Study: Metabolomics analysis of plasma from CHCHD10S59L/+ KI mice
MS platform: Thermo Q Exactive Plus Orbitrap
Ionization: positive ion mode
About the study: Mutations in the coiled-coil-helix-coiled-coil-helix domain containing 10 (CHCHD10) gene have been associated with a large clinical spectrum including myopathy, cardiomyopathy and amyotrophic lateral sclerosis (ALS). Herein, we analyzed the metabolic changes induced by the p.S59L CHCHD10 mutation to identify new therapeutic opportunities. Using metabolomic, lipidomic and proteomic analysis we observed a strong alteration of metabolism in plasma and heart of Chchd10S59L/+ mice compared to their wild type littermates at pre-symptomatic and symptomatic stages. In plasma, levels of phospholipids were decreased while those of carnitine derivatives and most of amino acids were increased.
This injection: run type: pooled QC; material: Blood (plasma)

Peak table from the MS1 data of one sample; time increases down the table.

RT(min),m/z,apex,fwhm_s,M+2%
15.12,226.084,1.2e6,6,-
15.13,254.078,5.4e5,4,-
15.14,102.055,5.7e5,4,-
15.15,61.041,6.2e5,2,-
15.16,132.066,1.2e6,3,-
15.16,114.092,5.6e5,8,-
15.17,544.780,4.6e5,8,-
15.18,184.170,8.4e5,5,-
15.21,72.082,7.3e5,16,-
15.22,61.041,6.3e5,2,-
15.23,125.987,4.0e5,81,-
15.24,83.061,1.0e6,14,-
15.25,61.041,6.6e5,2,-
15.25,177.063,5.7e5,3,-
15.25,184.108,4.8e5,5,-
15.27,304.162,5.5e5,5,-
15.28,159.077,2.2e6,7,-
15.28,131.082,1.7e6,8,-
15.28,330.132,6.5e5,4,-
15.28,60.045,5.9e5,28,-
15.29,178.085,7.7e5,7,-
15.29,698.171,6.0e5,6,-
15.29,199.069,5.7e5,7,-
15.29,179.091,8.5e5,7,-
15.29,61.041,6.8e5,3,-
15.30,132.066,6.3e5,3,-
15.30,192.106,4.7e5,12,-
15.32,61.041,6.0e5,1,-
15.33,86.061,5.7e5,2,-
15.33,74.061,5.3e5,10,-
15.33,410.280,4.4e5,4,-
15.33,276.005,6.3e5,14,-
15.34,114.092,5.3e5,14,-
15.34,61.041,6.3e5,1,-
15.34,132.066,6.0e5,2,-
15.36,61.041,6.6e5,2,-
15.38,72.082,4.3e5,3,-
15.39,61.041,6.1e5,3,-
15.39,84.082,5.1e5,6,-
15.40,144.102,4.7e5,7,-
15.40,124.087,7.0e5,1,-
15.41,132.066,6.8e5,4,-
15.43,61.041,6.5e5,1,-
15.43,86.061,5.8e5,19,-
15.43,132.066,6.5e5,2,-
15.45,74.061,5.3e5,26,-
15.46,112.076,5.6e5,20,-
15.47,132.066,7.1e5,1,-
15.47,61.041,6.6e5,2,-
15.48,114.092,4.7e5,2,-
15.49,61.041,5.9e5,1,-
15.50,530.764,6.0e5,7,-
15.51,421.769,4.2e5,6,-
15.51,212.105,9.3e5,5,-
15.54,114.092,4.8e5,5,-
15.55,61.041,6.3e5,5,-
15.58,74.097,6.6e5,24,-
15.58,114.092,5.0e5,7,-
15.61,132.066,8.0e5,11,-
15.65,404.176,8.6e5,5,-
15.66,112.076,5.4e5,3,-
15.66,61.041,6.6e5,7,-
15.66,333.230,4.2e5,4,-
15.67,72.082,9.6e5,16,-
15.67,132.066,6.0e5,1,-
15.68,112.076,4.9e5,1,-
15.69,109.077,4.4e5,2,-
15.69,396.264,7.4e5,4,-
15.69,86.061,5.7e5,6,-
15.70,256.095,6.8e5,10,-
15.70,109.077,4.9e5,2,-
15.70,102.056,8.0e5,3,-
15.70,61.041,6.3e5,2,-
15.71,112.076,4.9e5,3,-
15.72,126.103,8.7e5,8,-
15.72,138.103,4.1e5,7,-
15.72,604.445,4.3e5,4,10
15.73,302.726,7.6e5,5,-
15.73,132.066,7.3e5,4,-
15.74,102.056,7.5e5,2,-
15.74,112.076,4.9e5,2,-
15.74,83.061,1.2e6,70,-
15.77,114.092,5.3e5,14,-
15.79,112.076,5.2e5,3,-
15.82,102.056,7.5e5,6,-
15.83,407.754,6.8e5,6,-
15.83,326.222,4.4e5,5,-
15.85,74.097,7.1e5,43,-
15.85,132.066,6.9e5,3,-
15.86,112.076,5.1e5,5,-
15.88,102.056,6.8e5,6,-
15.89,61.041,6.8e5,17,-
15.89,86.061,5.8e5,10,-
15.91,205.082,5.0e5,60,-
15.93,258.111,5.9e5,4,-
15.94,112.076,5.8e5,3,-
15.95,227.114,9.7e5,5,-
15.95,114.092,5.4e5,7,-
15.96,162.113,5.3e5,2,-
15.98,132.066,7.0e5,2,-
15.99,112.076,5.4e5,2,-
16.00,132.066,6.8e5,8,-
16.00,100.076,3.9e5,14,-
16.01,112.076,5.2e5,2,-
16.04,102.056,5.9e5,2,-
16.06,112.076,5.5e5,2,-
16.07,188.176,1.2e6,5,-
16.07,74.061,5.9e5,47,-
16.08,86.061,5.8e5,24,-
16.08,112.076,5.0e5,1,-
16.11,102.056,5.3e5,4,-
16.12,112.076,5.5e5,12,-
16.12,263.088,4.0e5,58,-
16.17,104.108,1.6e6,1,-
16.17,162.113,1.3e6,1,-
16.17,116.082,7.6e5,1,-
16.17,204.124,6.4e5,1,-
16.17,119.090,5.8e5,61,-
16.17,132.077,5.7e5,1,-
16.17,303.885,5.7e5,1,-
16.17,144.102,5.1e5,1,-
16.17,223.989,5.0e5,1,-
16.19,114.092,5.1e5,7,-
16.20,61.041,6.3e5,20,-
16.21,102.056,5.2e5,1,-
16.22,407.754,4.7e5,5,-
16.23,102.056,4.9e5,1,-
16.25,132.066,6.5e5,6,-
16.25,102.056,5.2e5,3,-
16.29,162.113,5.5e5,3,-
16.30,114.092,5.0e5,5,-
16.31,132.066,5.7e5,2,-
16.32,383.735,5.9e5,4,-
16.32,112.076,5.3e5,3,-
16.32,376.727,7.0e5,4,-
16.36,61.041,7.0e5,3,-
16.38,258.218,6.5e5,3,-
16.38,336.088,2.3e6,9,-
16.39,125.000,1.6e6,2,-
16.39,98.985,7.1e5,4,-
16.39,572.184,4.9e5,7,-
16.39,124.087,3.9e5,48,-
16.40,61.041,7.9e5,1,-
16.40,603.114,7.2e5,6,-
16.40,114.092,5.9e5,12,-
16.41,125.000,1.5e6,1,-
16.41,296.067,1.0e6,5,-
16.41,280.093,2.8e6,5,-
16.41,184.074,1.9e6,6,-
16.41,61.041,7.6e5,3,-
16.41,58.066,7.0e5,4,-
16.42,594.119,4.9e5,7,-
16.43,98.985,6.0e5,1,-
16.43,122.097,2.0e6,164,-
16.43,151.116,4.4e5,91,-
16.46,74.097,7.1e5,93,-
16.46,61.041,6.4e5,2,-
16.46,100.076,3.9e5,58,-
16.47,95.061,6.1e5,5,-
16.48,112.076,5.4e5,10,-
16.52,162.113,6.1e5,2,-
16.52,132.066,5.1e5,8,-
16.53,61.041,7.1e5,70,-
16.54,161.129,7.6e5,6,-
16.54,114.092,5.2e5,4,-
16.55,102.056,4.3e5,2,-
16.56,132.066,5.8e5,4,-
16.56,83.061,1.1e6,71,-
16.56,191.103,6.7e5,51,-
16.57,189.087,7.8e5,56,-
16.59,112.076,5.5e5,13,-
16.60,160.061,1.3e6,57,-
16.60,331.055,8.7e5,56,-
16.62,162.113,5.1e5,3,-
16.64,114.092,5.1e5,7,-
16.65,104.108,9.2e5,11,-
16.65,132.066,5.3e5,3,-
16.66,102.055,4.0e5,1,-
16.68,132.066,5.5e5,2,-
16.70,132.066,5.9e5,2,-
16.70,102.056,4.6e5,3,-
16.73,102.055,4.1e5,1,-
16.74,132.066,5.6e5,3,-
16.74,74.061,5.2e5,10,-
16.77,132.066,5.9e5,3,-
16.78,112.076,5.2e5,3,-
16.80,294.102,3.0e6,56,-
16.80,102.056,4.4e5,5,-
16.81,112.076,5.4e5,5,-
16.81,156.150,4.1e5,7,-
16.83,132.066,5.7e5,1,-
16.84,86.061,6.1e5,52,-
16.85,263.088,4.1e5,56,-
16.85,132.066,5.7e5,2,-
16.89,132.066,5.3e5,1,-
16.91,132.066,5.8e5,2,-
16.93,74.061,5.7e5,13,-
16.93,60.045,5.6e5,91,-
16.95,382.248,5.5e5,4,-
16.95,114.092,5.2e5,57,-
